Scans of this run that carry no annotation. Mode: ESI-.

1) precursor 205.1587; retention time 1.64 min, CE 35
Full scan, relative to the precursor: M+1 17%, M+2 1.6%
strong (>30%): 205.1587
weak (<5%): 166.0533

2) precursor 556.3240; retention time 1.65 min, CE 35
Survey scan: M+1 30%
strong (>30%): 78.9575 152.9945 255.2321
medium (5-30%): 96.9681 111.9553 124.9994 180.0180 409.2346
weak (<5%): 110.9839 151.0151 163.0151 171.0051 179.0101 464.2763

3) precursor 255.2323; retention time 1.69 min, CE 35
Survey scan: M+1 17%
strong (>30%): 255.2321
weak (<5%): 255.1340 255.2795 255.2856

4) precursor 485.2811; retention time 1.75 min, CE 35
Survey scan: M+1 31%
strong (>30%): 485.2809
weak (<5%): 53.9185 53.9215

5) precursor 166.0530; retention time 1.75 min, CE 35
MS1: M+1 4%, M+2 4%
strong (>30%): 79.9559 166.0530
medium (5-30%): 68.9943
weak (<5%): 80.9637 150.0079 151.0046

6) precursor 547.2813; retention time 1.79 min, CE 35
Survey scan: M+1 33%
strong (>30%): 485.2811
weak (<5%): 53.9215

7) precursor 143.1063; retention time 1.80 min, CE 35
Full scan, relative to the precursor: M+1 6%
strong (>30%): 143.1063
weak (<5%): 78.9985 99.0439

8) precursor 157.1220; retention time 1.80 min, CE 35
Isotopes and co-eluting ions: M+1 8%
strong (>30%): 157.1221
weak (<5%): 97.0643 113.0595 125.1361 133.1766

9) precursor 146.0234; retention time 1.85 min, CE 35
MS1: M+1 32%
strong (>30%): 50.9323 87.0073 121.0312 129.8619

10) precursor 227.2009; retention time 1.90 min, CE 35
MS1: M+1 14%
strong (>30%): 227.2008
medium (5-30%): 209.1649

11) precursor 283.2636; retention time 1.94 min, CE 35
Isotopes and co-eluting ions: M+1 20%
strong (>30%): 283.2634
weak (<5%): 283.1257 283.1967 283.3145

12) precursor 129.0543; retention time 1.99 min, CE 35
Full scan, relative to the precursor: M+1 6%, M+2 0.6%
strong (>30%): 58.9925 68.9944 129.0542
medium (5-30%): 85.0281 101.0591
weak (<5%): 99.0787

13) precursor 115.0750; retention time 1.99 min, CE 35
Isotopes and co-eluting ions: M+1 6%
strong (>30%): 115.0750
weak (<5%): 71.0124

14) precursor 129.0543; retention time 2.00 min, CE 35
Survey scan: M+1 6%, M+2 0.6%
strong (>30%): 85.0645
weak (<5%): 86.0678 87.0437 113.0595

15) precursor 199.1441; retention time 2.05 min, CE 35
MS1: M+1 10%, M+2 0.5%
strong (>30%): 181.1334
medium (5-30%): 128.9955 135.0438
weak (<5%): 58.9925 68.9943 182.1365 199.1445

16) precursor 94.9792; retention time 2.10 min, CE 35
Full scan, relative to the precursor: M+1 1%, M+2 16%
strong (>30%): 76.9686 94.9791

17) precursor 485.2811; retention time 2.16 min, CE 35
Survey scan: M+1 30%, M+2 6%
strong (>30%): 485.2814
medium (5-30%): 53.9215
weak (<5%): 53.9185

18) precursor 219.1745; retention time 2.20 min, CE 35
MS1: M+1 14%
strong (>30%): 219.1746
weak (<5%): 128.0700

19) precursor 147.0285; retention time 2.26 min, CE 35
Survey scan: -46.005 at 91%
strong (>30%): 57.0330 61.9869 87.0073 147.0283

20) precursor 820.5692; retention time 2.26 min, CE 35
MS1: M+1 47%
strong (>30%): 124.9995 255.2324 281.2480
medium (5-30%): 78.9576 152.9945 163.0156 179.0103
weak (<5%): 122.9838 127.0750 181.0258 181.1223 253.2163 282.2514 283.2610

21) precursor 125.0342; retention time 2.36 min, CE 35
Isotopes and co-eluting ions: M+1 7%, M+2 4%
strong (>30%): 125.0342
medium (5-30%): 56.9791 83.9900
weak (<5%): 61.0634 82.9724

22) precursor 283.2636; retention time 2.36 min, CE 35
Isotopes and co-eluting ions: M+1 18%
strong (>30%): 283.2635
weak (<5%): 166.0529

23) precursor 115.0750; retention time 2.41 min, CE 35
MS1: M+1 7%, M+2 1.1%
strong (>30%): 71.0124 115.0751
medium (5-30%): 68.9943
weak (<5%): 58.0133 66.0700 71.0488

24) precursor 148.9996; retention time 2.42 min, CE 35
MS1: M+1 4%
strong (>30%): 78.9576 148.9996
weak (<5%): 96.9679

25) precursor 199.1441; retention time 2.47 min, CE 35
strong (>30%): 128.9954 181.1334
medium (5-30%): 58.9925 68.9943 146.9861
weak (<5%): 135.0437 182.1373 199.1442

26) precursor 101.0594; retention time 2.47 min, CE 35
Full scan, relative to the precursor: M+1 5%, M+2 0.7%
strong (>30%): 56.9944 60.9917 101.0593
weak (<5%): 61.9869 73.0280 99.0412

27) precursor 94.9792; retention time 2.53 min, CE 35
strong (>30%): 76.9686 94.9791

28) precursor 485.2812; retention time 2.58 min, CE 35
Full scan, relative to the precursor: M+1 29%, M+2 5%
strong (>30%): 485.2813
weak (<5%): 53.9186 53.9215 242.9823

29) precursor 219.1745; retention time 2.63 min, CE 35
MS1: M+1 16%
strong (>30%): 219.1746
weak (<5%): 219.0950 219.1160 219.1310 219.2088 219.2662

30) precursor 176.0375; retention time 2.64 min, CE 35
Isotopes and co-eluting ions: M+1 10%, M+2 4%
strong (>30%): 84.0441 98.0233 128.0338
medium (5-30%): 83.0840 123.0168 129.0374 176.0368
weak (<5%): 132.0470

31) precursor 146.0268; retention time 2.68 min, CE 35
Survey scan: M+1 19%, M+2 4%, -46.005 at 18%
strong (>30%): 68.9947 85.0282 87.0075 87.0835

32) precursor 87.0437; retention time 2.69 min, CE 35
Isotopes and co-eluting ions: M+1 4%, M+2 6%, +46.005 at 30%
strong (>30%): 87.0437
weak (<5%): 59.0125 75.0410

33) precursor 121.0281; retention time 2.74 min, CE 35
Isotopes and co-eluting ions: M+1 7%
strong (>30%): 121.0281
medium (5-30%): 93.0330
weak (<5%): 56.8654 63.2938 78.6479 85.6748 91.2441 108.0204

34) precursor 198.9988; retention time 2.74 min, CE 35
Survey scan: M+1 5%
strong (>30%): 68.9943 128.9955
medium (5-30%): 57.9743 58.9925 146.9861 181.1335
weak (<5%): 180.9432

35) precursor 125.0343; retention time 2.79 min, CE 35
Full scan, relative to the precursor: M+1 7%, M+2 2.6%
strong (>30%): 125.0343
medium (5-30%): 83.9898
weak (<5%): 52.8937 56.9790 59.9513 73.0911 89.1073

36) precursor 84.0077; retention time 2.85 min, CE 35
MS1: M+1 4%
strong (>30%): 51.3506 72.0880 73.6127

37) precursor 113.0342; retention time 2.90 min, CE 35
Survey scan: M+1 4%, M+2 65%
strong (>30%): 68.9943 113.0344
medium (5-30%): 69.0332 71.0404
weak (<5%): 62.0932

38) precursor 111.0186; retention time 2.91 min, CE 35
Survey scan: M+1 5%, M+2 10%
strong (>30%): 111.0187
medium (5-30%): 83.0124
weak (<5%): 60.7207 76.0109

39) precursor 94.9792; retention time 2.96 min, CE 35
strong (>30%): 76.9686 94.9791

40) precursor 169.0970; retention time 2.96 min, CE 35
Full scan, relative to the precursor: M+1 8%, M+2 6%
strong (>30%): 169.0968
medium (5-30%): 71.0123 96.9585 150.9874
weak (<5%): 94.1169 125.0955

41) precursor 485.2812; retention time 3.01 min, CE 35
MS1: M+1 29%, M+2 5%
strong (>30%): 485.2813
medium (5-30%): 53.9214
weak (<5%): 53.9185 95.0771 311.1673 469.2497 470.2548

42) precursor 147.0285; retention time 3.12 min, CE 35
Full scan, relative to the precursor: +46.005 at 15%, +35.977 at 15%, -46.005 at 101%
strong (>30%): 85.0281 87.0070 117.9462 131.0891 147.0276

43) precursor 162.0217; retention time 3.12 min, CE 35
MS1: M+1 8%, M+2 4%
strong (>30%): 84.0441
medium (5-30%): 83.9787 96.9647 120.0656 162.0209

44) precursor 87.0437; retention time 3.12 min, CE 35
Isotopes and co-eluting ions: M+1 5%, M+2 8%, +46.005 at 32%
strong (>30%): 87.0438
weak (<5%): 87.0074

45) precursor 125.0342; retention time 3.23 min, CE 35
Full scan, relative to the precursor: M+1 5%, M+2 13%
strong (>30%): 125.0341
medium (5-30%): 64.5096 74.2234 91.2437

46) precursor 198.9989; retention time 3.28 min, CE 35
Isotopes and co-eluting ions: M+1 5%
strong (>30%): 128.9954
medium (5-30%): 58.9925 68.9943 146.9862 181.1334
weak (<5%): 130.9915 180.9435

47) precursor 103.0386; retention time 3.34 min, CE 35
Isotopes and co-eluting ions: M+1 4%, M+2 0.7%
strong (>30%): 57.0332 103.0386
medium (5-30%): 59.0125 60.0077
weak (<5%): 59.0235 59.0488 85.0280 101.0227

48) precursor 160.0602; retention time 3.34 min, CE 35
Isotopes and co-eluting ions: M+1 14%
strong (>30%): 60.9916 88.0390 116.0704 160.0603
medium (5-30%): 72.0442 72.9687 87.0077 89.0233 98.0599
weak (<5%): 59.9790 61.9189 68.0979 89.0427

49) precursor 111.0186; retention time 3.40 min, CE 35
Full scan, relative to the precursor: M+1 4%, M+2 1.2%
strong (>30%): 111.0186
weak (<5%): 58.9057 83.0123

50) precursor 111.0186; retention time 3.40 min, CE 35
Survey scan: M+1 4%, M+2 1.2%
strong (>30%): 68.9943
medium (5-30%): 54.5187 102.4603

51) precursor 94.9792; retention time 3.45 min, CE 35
strong (>30%): 76.9686 94.9791

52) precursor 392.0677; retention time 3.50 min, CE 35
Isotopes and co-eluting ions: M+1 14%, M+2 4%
strong (>30%): 88.0390 146.0809 218.1026
medium (5-30%): 71.0125
weak (<5%): 166.0536 218.1243

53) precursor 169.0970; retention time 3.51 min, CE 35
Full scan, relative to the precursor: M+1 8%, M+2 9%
strong (>30%): 169.0969
medium (5-30%): 71.0124 125.0957 150.9876
weak (<5%): 85.9278

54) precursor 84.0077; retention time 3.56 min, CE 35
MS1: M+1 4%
strong (>30%): 54.3221 66.2223 78.5001 82.3489

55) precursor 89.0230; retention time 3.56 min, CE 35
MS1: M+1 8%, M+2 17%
strong (>30%): 89.0230
medium (5-30%): 59.0124 71.0123
weak (<5%): 52.9288 67.9430 72.9918

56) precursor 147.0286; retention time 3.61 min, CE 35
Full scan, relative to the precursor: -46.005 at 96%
strong (>30%): 55.9808 87.0073 112.0358 127.8499 147.0275
medium (5-30%): 54.0750

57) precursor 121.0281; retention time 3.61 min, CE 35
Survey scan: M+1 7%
strong (>30%): 121.0282
medium (5-30%): 79.9560 93.0331
weak (<5%): 79.1025

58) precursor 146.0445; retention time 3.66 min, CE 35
strong (>30%): 59.0125 74.0235 75.8968 85.9977 87.0074 102.0546 146.0455

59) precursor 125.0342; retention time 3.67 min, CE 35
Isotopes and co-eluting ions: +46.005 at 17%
strong (>30%): 54.3108 56.5369 69.8366 125.0346

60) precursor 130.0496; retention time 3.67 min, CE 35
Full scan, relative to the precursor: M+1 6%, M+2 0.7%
strong (>30%): 88.0390
medium (5-30%): 130.0495
weak (<5%): 88.0177 89.0422

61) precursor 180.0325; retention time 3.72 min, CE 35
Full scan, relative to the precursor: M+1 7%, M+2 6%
strong (>30%): 62.9627 119.0493 135.0439 151.0153 163.0387
medium (5-30%): 72.9918 108.0445 140.9650 153.1542

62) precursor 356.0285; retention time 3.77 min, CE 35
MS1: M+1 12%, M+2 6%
strong (>30%): 166.0167
weak (<5%): 79.9557

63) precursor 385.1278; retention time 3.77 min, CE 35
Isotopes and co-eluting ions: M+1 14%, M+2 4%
strong (>30%): 166.0167
weak (<5%): 79.9558 106.9792

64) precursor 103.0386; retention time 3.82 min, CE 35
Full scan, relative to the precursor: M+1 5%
strong (>30%): 57.0332 59.0124 60.0077 103.0386
weak (<5%): 55.9130 59.0487 63.8870

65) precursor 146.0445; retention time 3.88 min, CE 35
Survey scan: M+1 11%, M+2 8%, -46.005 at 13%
strong (>30%): 58.9576 59.0123 70.0283 85.0277 87.0073

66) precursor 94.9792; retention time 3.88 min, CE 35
strong (>30%): 76.9686 94.9791

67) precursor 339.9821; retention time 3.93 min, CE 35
strong (>30%): 166.0167
weak (<5%): 79.9558 106.9795

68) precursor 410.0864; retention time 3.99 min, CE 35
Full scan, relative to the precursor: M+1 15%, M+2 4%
strong (>30%): 166.0166
weak (<5%): 79.9558

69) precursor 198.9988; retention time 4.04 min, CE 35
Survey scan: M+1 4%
strong (>30%): 128.9954
medium (5-30%): 58.9925 68.9943 146.9860
weak (<5%): 141.0293 153.0046

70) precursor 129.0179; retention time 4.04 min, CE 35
strong (>30%): 58.9925 67.0175 68.9943 88.0389
medium (5-30%): 57.0331 58.0284 85.0279 129.0177
weak (<5%): 86.0234 89.9677 103.0595

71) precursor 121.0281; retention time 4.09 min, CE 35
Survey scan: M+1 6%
strong (>30%): 121.0280
medium (5-30%): 86.8921 93.0331
weak (<5%): 78.9647 90.9484

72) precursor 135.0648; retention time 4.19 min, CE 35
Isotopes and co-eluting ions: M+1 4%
strong (>30%): 87.0437 92.0240
medium (5-30%): 55.0175 69.0332 71.0125 75.0072 85.0281 90.9701 109.9407 135.0650
weak (<5%): 87.0676 88.0471 94.9792 107.0488

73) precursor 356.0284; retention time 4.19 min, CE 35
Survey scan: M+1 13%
strong (>30%): 166.0167
weak (<5%): 79.9559 166.0535

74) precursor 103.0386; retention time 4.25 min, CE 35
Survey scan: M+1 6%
strong (>30%): 73.0281
medium (5-30%): 57.0332 59.0124 60.0077 103.0386

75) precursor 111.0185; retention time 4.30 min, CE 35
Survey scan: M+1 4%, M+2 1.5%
strong (>30%): 68.9943
medium (5-30%): 55.2762 58.0959 64.9813 77.8511 81.1061 88.5703 91.2441

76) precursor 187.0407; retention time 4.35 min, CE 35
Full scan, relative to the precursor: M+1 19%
strong (>30%): 115.0194 187.0406
weak (<5%): 71.0124 114.0232 116.0228

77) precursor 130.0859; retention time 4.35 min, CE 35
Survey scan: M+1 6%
strong (>30%): 130.0859
weak (<5%): 84.0803 88.0390

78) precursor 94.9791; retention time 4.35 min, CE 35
strong (>30%): 76.9686 94.9791

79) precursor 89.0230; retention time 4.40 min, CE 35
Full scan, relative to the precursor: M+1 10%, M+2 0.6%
strong (>30%): 89.0230
weak (<5%): 71.0124 82.0023 87.0074

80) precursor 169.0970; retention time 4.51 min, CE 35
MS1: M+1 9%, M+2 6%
strong (>30%): 169.0970
medium (5-30%): 71.0124 79.9558 94.9794 130.0859
weak (<5%): 125.0962 150.9692

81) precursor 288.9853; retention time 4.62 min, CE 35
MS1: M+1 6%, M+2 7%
strong (>30%): 89.0229 115.0194 192.9970 270.9752
medium (5-30%): 60.9917 135.0299 154.9459 172.9571 198.9532 211.0073 252.9652
weak (<5%): 53.0719 112.1441 151.9998

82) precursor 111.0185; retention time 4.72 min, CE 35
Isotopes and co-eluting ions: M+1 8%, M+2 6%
strong (>30%): 83.0125 111.0187
medium (5-30%): 102.0376

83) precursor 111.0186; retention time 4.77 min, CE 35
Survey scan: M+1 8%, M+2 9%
strong (>30%): 68.9943
medium (5-30%): 57.3405 70.1683 99.3376

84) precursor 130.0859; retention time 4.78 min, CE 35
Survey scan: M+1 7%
strong (>30%): 130.0859
weak (<5%): 130.0393 130.0472 130.1080 130.1205 130.1304

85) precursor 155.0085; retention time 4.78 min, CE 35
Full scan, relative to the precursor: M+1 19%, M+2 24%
strong (>30%): 111.0186
medium (5-30%): 112.0221
weak (<5%): 68.0237

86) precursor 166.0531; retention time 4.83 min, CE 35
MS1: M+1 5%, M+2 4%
strong (>30%): 79.9559 166.0530
medium (5-30%): 68.9943
weak (<5%): 80.9637 106.9796

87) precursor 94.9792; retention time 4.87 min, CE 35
strong (>30%): 76.9686 94.9791

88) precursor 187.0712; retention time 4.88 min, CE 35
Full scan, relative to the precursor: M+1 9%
strong (>30%): 58.0284 125.0706 127.0499 145.0605
medium (5-30%): 101.0707 115.0196 128.0341 143.0813 148.0430 169.0607 187.0712
weak (<5%): 83.0600 84.0439 126.0738

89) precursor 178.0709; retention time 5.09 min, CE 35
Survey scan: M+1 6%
strong (>30%): 60.9917
medium (5-30%): 116.0704

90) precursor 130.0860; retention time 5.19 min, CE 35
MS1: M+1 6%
strong (>30%): 130.0859
weak (<5%): 66.0124 87.0434

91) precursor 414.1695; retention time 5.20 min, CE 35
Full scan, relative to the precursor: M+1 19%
strong (>30%): 166.0531 203.0816
medium (5-30%): 116.0492 159.0914 196.0644
weak (<5%): 72.0074 74.0234 129.0178 142.0646 146.0446 203.0071 225.0635

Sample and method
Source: Mus musculus
Instrument: Thermo Q Exactive Orbitrap
Sample: material: fetal brain; health: diabetic pregnancy (hyperglycemic); treatment: 13C-glucose infusion of dam for 3 hours; genotype: Akita diabetic dam; time: embryonic day 18; chromatography: HILIC; SeQuant ZIC-HILIC (150 x 2.1mm,5um)
Data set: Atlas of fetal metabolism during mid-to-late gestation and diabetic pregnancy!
